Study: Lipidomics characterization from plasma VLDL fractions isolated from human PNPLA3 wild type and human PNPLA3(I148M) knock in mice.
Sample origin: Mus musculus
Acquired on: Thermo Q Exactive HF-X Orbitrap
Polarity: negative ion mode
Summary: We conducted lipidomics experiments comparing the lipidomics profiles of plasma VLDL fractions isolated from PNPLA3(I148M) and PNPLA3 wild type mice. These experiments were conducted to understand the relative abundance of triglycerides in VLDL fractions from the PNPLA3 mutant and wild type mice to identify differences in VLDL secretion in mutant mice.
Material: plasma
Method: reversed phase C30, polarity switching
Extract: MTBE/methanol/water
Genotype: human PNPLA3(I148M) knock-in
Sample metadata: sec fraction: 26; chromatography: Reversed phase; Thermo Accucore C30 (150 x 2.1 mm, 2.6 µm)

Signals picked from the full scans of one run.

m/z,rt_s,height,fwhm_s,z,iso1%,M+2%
248.829,1377,1.0e5,22,-,-,-
237.088,1377,9.3e4,16,-,-,-
427.107,1377,8.7e4,11,-,-,-
429.357,1377,8.4e4,6,-,-,-
595.569,1377,8.2e4,5,-,-,-
651.631,1378,1.4e5,5,-,-,-
264.095,1378,9.3e4,8,-,-,-
262.124,1378,8.7e4,7,-,-,-
341.158,1378,7.0e4,11,-,-,-
253.145,1379,3.0e5,194,-,-,-
513.452,1379,2.8e5,152,-,-,-
762.603,1379,1.6e5,35,-,-,-
486.423,1379,1.1e5,31,-,-,-
200.919,1379,1.0e5,42,-,-,-
539.506,1379,1.0e5,21,-,-,-
204.970,1379,9.7e4,12,-,-,-
594.964,1379,9.7e4,11,-,-,-
521.915,1380,1.6e5,9,-,-,-
780.752,1380,1.2e5,23,-,-,-
891.875,1380,1.1e5,12,-,-,-
300.976,1380,1.0e5,15,-,-,-
469.914,1380,1.0e5,5,-,-,-
719.731,1380,9.2e4,5,-,-,-
325.034,1380,7.7e4,9,-,-,-
239.074,1380,6.6e4,8,-,-,-
294.180,1381,1.5e5,46,-,-,-
294.953,1381,1.1e5,18,-,-,-
212.988,1381,1.1e5,9,-,-,-
227.115,1381,1.0e5,10,-,-,-
508.894,1381,1.0e5,11,-,-,-
262.990,1381,9.5e4,16,-,-,-
514.455,1382,1.2e5,149,-,-,-
286.116,1382,1.1e5,7,-,-,-
341.108,1382,7.9e4,5,-,-,-
531.408,1382,6.7e4,4,-,-,-
770.962,1383,2.9e5,43,-,-,-
467.948,1383,1.4e5,15,-,-,-
300.131,1383,9.4e4,11,-,-,-
705.715,1383,9.3e4,8,-,-,-
570.518,1383,8.9e4,20,-,-,-
